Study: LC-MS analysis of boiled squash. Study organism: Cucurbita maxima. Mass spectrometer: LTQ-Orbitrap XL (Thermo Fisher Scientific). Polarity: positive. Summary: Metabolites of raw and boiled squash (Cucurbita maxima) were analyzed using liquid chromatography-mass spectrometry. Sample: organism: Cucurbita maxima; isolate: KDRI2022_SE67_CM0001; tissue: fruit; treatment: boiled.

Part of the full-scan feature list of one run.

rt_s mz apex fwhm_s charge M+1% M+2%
425 302.134 1.1e6 6 - - -
425 219.134 9.4e5 6 - - -
425 136.062 8.1e5 4 - - -
425 132.102 8.0e5 6 - - -
425 325.043 6.9e5 7 - - -
425 263.124 6.7e5 6 - - -
425 356.119 5.9e5 7 1 13 -
425 217.118 5.7e5 6 - - -
426 130.086 5.6e7 4 - - -
426 344.134 1.1e7 6 1 15 -
426 306.093 4.4e6 6 1 11 -
426 177.039 4.0e6 6 1 6 -
426 118.086 3.5e6 6 - - -
426 307.083 2.9e6 9 2 21 -
426 174.076 2.1e6 6 1 6 -
426 146.092 2.1e6 6 - - -
426 612.250 1.9e6 4 - - -
426 189.123 1.7e6 6 - - -
426 182.081 1.7e6 6 1 10 -
426 330.060 1.6e6 6 1 9 -
426 286.150 1.3e6 6 1 13 -
426 520.166 1.2e6 4 - - -
426 269.123 1.2e6 6 1 9 -
426 398.202 8.6e5 4 - - -
426 642.260 7.2e5 4 - - -
426 192.087 7.2e5 6 - - -
426 613.159 6.8e5 7 1 18 11
426 141.018 6.7e5 6 - - -
426 278.123 6.4e5 9 1 10 -
426 144.102 6.3e5 10 - - -
428 130.086 4.9e7 6 - - -
428 332.134 2.3e6 15 1 13 -
431 118.086 4.4e7 4 1 0 -
431 190.119 8.5e6 7 1 7 1
431 386.202 9.2e5 9 1 16 -
432 460.202 9.7e5 9 1 17 -
434 118.086 4.8e7 6 1 0 -
437 308.091 5.3e7 17 1 11 4
437 118.086 2.3e7 8 1 12 -
437 615.175 2.7e6 12 1 19 7
437 650.207 8.2e5 17 1 23 5
444 118.086 4.6e6 9 - - -
446 171.149 6.2e5 85 - - -
454 195.088 1.3e6 126 - - -
456 470.144 9.4e5 32 1 17 4
461 127.039 8.7e5 24 - - -
472 145.050 6.9e5 16 - - -
473 118.086 1.2e6 16 - - -
477 118.086 1.4e6 7 - - -
480 130.086 7.4e5 10 - - -
482 118.086 2.7e6 8 - - -
487 130.086 1.3e6 10 - - -
488 118.086 3.5e6 8 1 5 -
492 118.086 3.2e6 6 1 6 -
492 130.086 1.5e6 5 - - -
493 145.050 6.4e5 26 - - -
495 150.058 4.0e6 13 - - -
496 130.086 1.6e6 8 - - -
498 127.039 7.9e5 31 - - -
500 150.058 5.4e6 18 1 5 4
501 130.086 1.7e6 15 - - -
508 177.039 6.9e5 36 - - -
516 130.086 1.8e6 19 1 6 -
521 150.058 3.5e6 17 - - -
525 210.061 1.1e6 7 - - -
532 193.034 1.2e6 7 1 7 2
535 175.024 1.4e6 12 1 5 1
535 162.076 8.4e5 7 - - -
535 127.039 6.8e5 26 - - -
537 308.091 3.5e6 33 1 10 5
537 150.058 2.2e6 21 - - -
537 230.990 9.0e5 31 1 7 8
538 215.016 6.2e5 28 1 6 -
538 409.019 5.4e5 30 1 13 2
540 210.061 4.2e6 28 1 7 1
540 193.034 1.5e6 21 - - -
548 162.076 4.7e6 8 - - -
553 162.076 5.7e6 10 1 7 1
558 162.076 4.7e6 8 - - -
565 127.039 6.0e5 7 - - -
568 171.149 5.9e5 7 - - -
570 127.039 6.5e5 9 - - -
580 145.050 5.5e5 9 - - -
582 127.039 7.3e5 20 - - -
591 195.088 1.3e6 59 1 9 -
591 171.149 6.0e5 36 - - -
598 348.070 2.8e6 7 1 11 -
598 291.130 1.1e6 7 - - -
598 331.088 1.1e6 8 1 12 -
598 418.174 8.0e5 5 1 15 -
598 286.150 7.1e5 11 1 10 -
598 136.062 6.3e5 7 - - -
598 655.154 5.5e5 7 - - -
599 308.091 7.4e7 6 1 11 4
599 150.058 2.9e7 6 1 5 4
599 190.119 7.8e6 5 1 8 -
599 615.175 5.2e6 6 1 23 8
599 344.134 4.5e6 6 1 14 -
599 305.109 3.2e6 6 1 10 -
599 306.093 1.5e6 8 1 10 -
599 638.172 1.1e6 6 1 19 -
599 124.039 1.0e6 5 1 15 -
599 104.053 7.9e5 6 - - -
599 612.193 7.6e5 6 - - -
599 182.081 7.4e5 6 1 8 -
599 651.218 6.6e5 6 - - -
599 613.177 6.3e5 6 - - -
599 576.207 6.0e5 6 1 18 -
599 606.217 5.9e5 6 - - -
599 664.116 5.7e5 6 1 19 -
603 150.058 3.4e6 8 - - -
608 278.123 5.9e5 8 1 11 -
609 193.034 2.7e6 7 1 6 1
611 210.061 6.9e6 11 1 7 1
611 175.024 3.2e6 10 1 6 1
611 147.029 6.9e5 10 1 3 -
613 215.016 1.1e6 13 1 6 1
613 230.990 9.7e5 13 1 6 6
613 409.019 6.5e5 13 1 13 3
614 274.092 6.9e5 11 1 11 -
614 322.077 5.8e5 11 1 11 -
616 314.144 6.5e5 21 1 10 -
619 162.076 1.0e7 8 1 0 -
619 130.050 8.6e6 18 1 6 -
622 130.050 8.1e6 6 1 6 -
622 323.145 6.9e5 11 1 11 -
622 123.055 5.5e5 6 - - -
624 162.076 1.6e7 11 1 0 1
624 470.144 1.4e6 18 1 17 4
624 116.071 1.1e6 10 1 5 -
624 163.079 1.1e6 11 1 2 -
624 207.134 9.2e5 13 1 9 1
624 256.129 7.8e5 11 1 10 -
627 259.092 5.7e5 24 - - -
630 130.050 8.1e6 13 - - -
630 162.076 4.0e6 6 - - -
632 304.139 6.2e5 46 1 14 -
633 123.055 6.1e6 10 1 6 -
637 162.076 1.3e6 17 - - -
638 127.039 5.4e5 37 - - -
647 171.149 6.2e5 44 - - -
650 332.134 2.2e6 13 1 16 1
653 130.050 1.5e7 7 1 0 1
656 130.050 1.8e7 13 1 0 1
656 259.092 3.0e6 11 1 11 -
656 131.053 9.5e5 13 1 2 -
660 195.088 1.2e6 18 - - -
663 130.050 7.9e6 10 - - -
666 314.144 6.0e5 17 1 10 -
673 145.050 5.5e5 17 - - -
673 127.039 5.3e5 15 - - -
676 307.083 2.6e6 17 2 22 -
681 171.149 6.1e5 23 - - -
688 127.039 5.6e5 35 - - -
701 330.060 1.8e6 12 1 11 1
702 132.102 9.3e5 7 - - -
709 132.102 4.1e6 7 1 6 -
711 204.134 1.8e6 8 1 8 -
712 229.155 5.5e5 34 1 11 -
714 182.081 1.8e6 5 1 15 -
722 304.139 2.9e6 8 1 15 1
724 182.081 1.3e7 9 - - -
724 195.088 1.1e6 11 - - -
725 165.055 9.1e5 8 1 8 -
727 132.102 4.8e7 17 1 3 -
728 133.105 3.1e6 6 - - -
728 346.054 2.2e6 6 1 11 -
730 132.099 8.1e5 14 1 12 22
733 132.102 1.1e8 9 1 0 -
733 133.105 7.4e6 9 1 2 -
734 390.187 1.1e6 9 1 18 -
736 133.105 5.0e6 6 1 4 -
740 132.102 1.6e7 7 - - -
740 241.154 8.2e5 36 1 13 -
743 182.081 4.0e7 9 1 5 1
744 416.141 1.8e7 13 1 16 2
744 183.084 3.9e6 7 1 4 1
744 165.055 2.8e6 7 1 7 -
744 136.076 9.4e5 6 1 7 -
744 831.275 5.3e5 10 1 30 8
746 440.166 1.8e6 10 1 19 2
747 674.226 8.2e5 19 1 29 6
749 132.102 2.4e7 6 - - -
749 165.055 1.0e6 4 - - -
753 132.102 3.1e7 6 - - -
755 259.092 5.5e6 18 1 11 1
755 176.092 2.2e6 9 1 8 -
756 307.186 7.4e5 9 1 13 -
758 390.187 2.6e6 10 1 17 1
759 132.102 1.1e8 10 1 0 -
759 133.105 7.1e6 10 1 2 -
762 268.104 3.5e7 6 1 11 1
762 384.222 5.4e6 11 1 18 1
762 132.104 8.8e5 12 1 4 47
762 526.189 6.8e5 7 1 23 -
762 269.101 5.7e5 7 - - -
772 416.141 5.3e7 6 1 16 3
772 270.155 5.6e6 11 1 10 1
772 831.275 2.4e6 6 1 29 8
772 145.050 9.5e5 14 1 5 -
773 253.128 6.7e6 11 1 11 1
773 505.249 1.7e6 7 1 19 3
773 298.186 1.0e6 11 1 11 -
773 163.060 6.5e5 10 1 5 -
775 132.102 7.1e6 10 - - -
783 284.099 6.1e6 7 1 11 1
783 195.088 1.2e6 67 - - -
783 358.171 7.8e5 7 1 14 -
787 252.109 7.6e5 8 1 12 -
788 258.145 6.6e5 8 1 8 -
792 253.128 1.1e7 10 1 10 1
792 505.249 3.7e6 6 1 22 3
792 298.186 1.5e6 10 1 12 1
792 145.050 9.0e5 15 - - -
792 163.060 7.4e5 20 - - -
792 291.084 6.7e5 10 1 10 6
793 132.102 1.8e6 18 - - -
795 400.146 2.9e6 8 1 16 -
798 307.079 5.9e5 8 2 22 -
800 195.088 1.2e6 22 - - -
801 237.087 6.6e5 8 1 10 -
803 270.155 7.9e6 10 1 11 1
803 505.249 3.7e6 7 1 23 3
803 275.110 2.4e6 10 - - -
803 145.050 7.9e5 7 - - -
810 132.102 1.3e6 5 - - -
812 348.129 6.1e5 11 1 16 -
815 171.149 6.5e5 116 - - -
819 132.102 1.1e6 20 - - -
821 372.186 8.3e5 9 1 14 -
822 385.170 6.3e5 11 1 16 -
830 107.049 1.2e6 5 - - -
835 107.049 1.9e6 7 1 7 -
835 304.139 1.7e6 10 1 14 1
836 107.049 2.1e6 8 1 6 -
838 132.102 8.6e5 14 - - -
840 195.088 1.3e6 83 - - -
842 358.171 6.7e5 11 1 13 -
847 443.159 5.6e5 9 1 17 -
852 253.118 3.7e6 8 1 13 1
852 395.133 2.8e6 10 1 21 1
852 399.186 1.4e6 8 1 17 2
854 430.170 3.9e6 8 1 21 2
864 372.186 2.9e6 9 1 15 1
869 210.076 1.4e7 8 1 11 1
869 436.217 5.3e5 10 1 18 -
888 474.160 5.4e5 6 1 20 -
891 382.171 2.6e6 8 1 15 2
891 622.213 5.8e5 8 1 30 -
892 166.086 1.2e8 6 1 0 -
892 120.081 9.3e6 6 1 8 -
892 547.249 2.9e6 6 1 25 3
894 167.089 1.2e7 11 1 3 -
894 404.152 1.0e6 7 1 18 -
895 167.089 1.0e7 9 1 4 -
895 120.081 8.8e6 7 1 8 -
895 166.090 5.7e5 6 1 5 78
897 384.187 7.2e5 6 1 16 -
906 209.092 6.1e5 10 1 8 -
923 220.118 8.8e6 8 1 10 1
923 464.176 8.7e5 8 1 21 2
923 242.100 5.6e5 10 1 8 -
925 171.149 6.7e5 18 - - -
930 171.149 6.5e5 78 - - -
933 428.141 2.2e6 9 1 16 1
947 267.134 1.5e6 9 1 12 -
950 195.088 1.2e6 113 - - -
952 171.149 6.7e5 60 - - -
982 474.173 2.0e6 10 1 23 2
982 370.171 1.3e6 8 1 15 -
982 335.134 8.0e5 8 1 14 1
989 386.202 2.0e6 9 1 17 2
997 298.097 1.6e7 8 1 12 4
1000 413.141 7.1e5 8 1 15 -
1000 379.138 6.8e5 8 1 20 -
1002 414.176 6.7e5 8 1 20 -
1005 448.194 1.2e6 9 1 20 -
1021 133.065 1.4e6 5 1 8 -
1021 386.202 6.2e5 9 1 14 -
1034 261.144 7.5e5 8 1 10 -
1036 205.097 5.8e7 7 1 12 -
1036 188.070 1.0e7 7 1 11 1
1036 409.187 1.4e6 7 1 21 -
1037 414.133 1.5e6 7 1 19 4
1037 601.260 5.5e5 7 1 26 -
1040 649.297 7.2e5 8 1 34 6
1042 265.143 1.5e6 8 1 16 -
1043 607.250 1.3e6 11 1 34 5
1043 462.233 6.3e5 8 1 23 -
1047 107.049 5.5e6 5 1 4 -
1047 425.141 1.3e6 10 1 17 1
1047 448.217 7.4e5 8 1 21 -
1048 420.186 1.9e7 8 1 20 3
1050 107.049 2.9e6 8 - - -
1050 209.154 5.5e5 6 1 13 -
1053 403.196 2.8e6 9 1 21 -
1053 223.133 6.7e5 9 1 13 -
1062 204.087 6.5e5 9 1 8 -
1069 342.176 2.2e6 9 1 14 1
1069 163.096 6.5e5 5 1 5 -
1071 237.123 6.9e5 9 1 13 -
1072 375.144 8.9e5 9 1 21 -
1072 393.154 6.6e5 9 1 23 -
1074 398.202 1.0e6 16 1 16 1
1081 171.149 6.2e5 16 - - -
1087 674.302 7.9e5 9 1 38 6
1088 312.165 1.0e6 9 1 11 -
1090 351.216 7.5e5 7 1 21 7
1099 171.149 6.3e5 31 - - -
1115 420.186 5.1e6 8 1 21 2
1127 133.065 7.3e5 5 1 12 -
1129 261.087 7.2e5 9 1 13 -
1144 393.129 6.0e5 7 1 18 -
1153 171.149 6.1e5 38 - - -
1158 434.202 1.0e7 8 1 21 2
1158 439.157 1.1e6 10 1 20 1
1160 107.049 2.5e6 6 - - -
1160 400.217 1.5e6 8 1 16 1
1167 171.149 6.1e5 16 - - -
1168 505.181 1.5e6 9 1 27 3
1172 199.087 7.7e5 9 1 11 -
1172 367.211 6.4e5 9 1 20 -
1182 400.217 5.4e5 8 1 19 -
1185 778.331 7.0e6 8 1 39 10
1188 387.201 6.4e6 8 1 21 1
1188 207.138 2.1e6 8 1 14 -
1188 409.183 7.4e5 8 1 21 -
1188 225.148 7.2e5 8 1 13 -
1188 369.191 6.5e5 10 1 20 -
1197 195.088 1.4e6 286 - - -
1204 645.275 5.5e5 9 1 29 6
1208 575.233 1.2e6 10 1 26 5
1208 169.076 5.8e5 7 1 12 -
1210 805.313 6.8e5 7 1 41 9
1210 822.339 6.2e5 7 1 38 9
1224 351.216 5.3e5 7 1 21 -
1229 412.217 2.4e6 9 1 18 -
1239 741.224 2.7e6 9 1 37 9
1246 771.234 6.6e6 8 1 38 11
1249 575.233 1.1e6 13 1 29 4
1251 385.160 5.8e5 7 1 17 3
1256 171.149 6.3e5 32 - - -
1256 690.297 5.4e5 7 1 35 6
1259 383.206 6.1e6 8 1 23 2
1269 387.201 1.6e6 9 1 19 -
1282 473.202 1.1e6 9 1 25 2
1283 422.202 1.3e6 9 1 20 2
1283 225.112 9.0e5 7 1 12 -
1289 171.149 6.1e5 33 - - -
1294 470.220 1.9e6 8 1 24 4
1297 385.185 2.7e6 9 1 22 1
1297 223.133 1.8e6 9 1 14 -
1308 188.128 9.3e5 10 1 8 -
1309 689.279 6.4e5 9 1 36 8
1311 469.181 1.4e6 9 1 23 2
1311 486.208 6.0e5 9 1 20 -
1320 675.322 2.6e6 11 1 36 8
1320 692.349 2.3e6 11 1 35 7
1320 657.312 1.9e6 11 1 33 6
1320 351.216 1.1e6 9 1 20 -
1320 513.269 1.0e6 9 1 28 4
1320 530.296 7.7e5 9 1 26 3
1320 443.170 6.5e5 9 1 25 -
1327 667.297 5.6e5 7 1 32 8
1330 544.275 7.1e5 9 1 30 -
1337 209.154 6.1e6 8 1 14 1
1337 406.243 3.8e6 8 1 21 1
1337 411.199 9.2e5 10 1 18 -
1352 437.142 9.5e5 8 1 19 2
1354 432.186 4.9e6 8 1 21 2
1354 397.149 2.9e6 8 1 19 -
1354 307.102 1.2e6 8 1 12 -
1359 667.297 8.9e6 8 1 37 8
1359 689.279 2.3e6 13 1 36 7
1362 404.228 7.7e5 8 1 19 -
1367 171.149 6.0e5 16 - - -
1373 449.178 6.7e5 7 1 22 -
1378 171.149 6.5e5 7 - - -
1384 195.088 1.3e6 93 - - -
1384 371.206 1.2e6 10 1 21 2
1394 171.149 5.4e5 12 - - -
1396 369.191 5.9e5 9 1 19 -
1398 195.088 1.1e6 9 - - -
1399 269.138 9.2e5 9 1 14 -
1399 412.218 7.9e5 9 1 18 -
1399 377.180 6.5e5 10 1 15 -
1401 448.218 2.0e6 9 1 22 2
1401 233.117 1.0e6 9 1 14 -
1401 251.128 9.5e5 9 1 15 -
1411 193.086 9.1e5 10 1 11 2
1420 450.233 5.6e5 9 1 25 -
1424 241.203 7.4e5 7 2 27 -
1425 492.244 3.8e6 8 1 24 3
1425 209.154 2.8e6 8 1 13 -
1425 497.199 1.0e6 8 1 24 3
1429 257.175 6.5e5 8 1 13 -
1430 665.282 2.2e6 8 1 36 7
1437 388.160 6.8e5 7 1 17 -
1437 171.149 6.0e5 111 - - -
1441 667.297 5.6e5 8 1 35 7
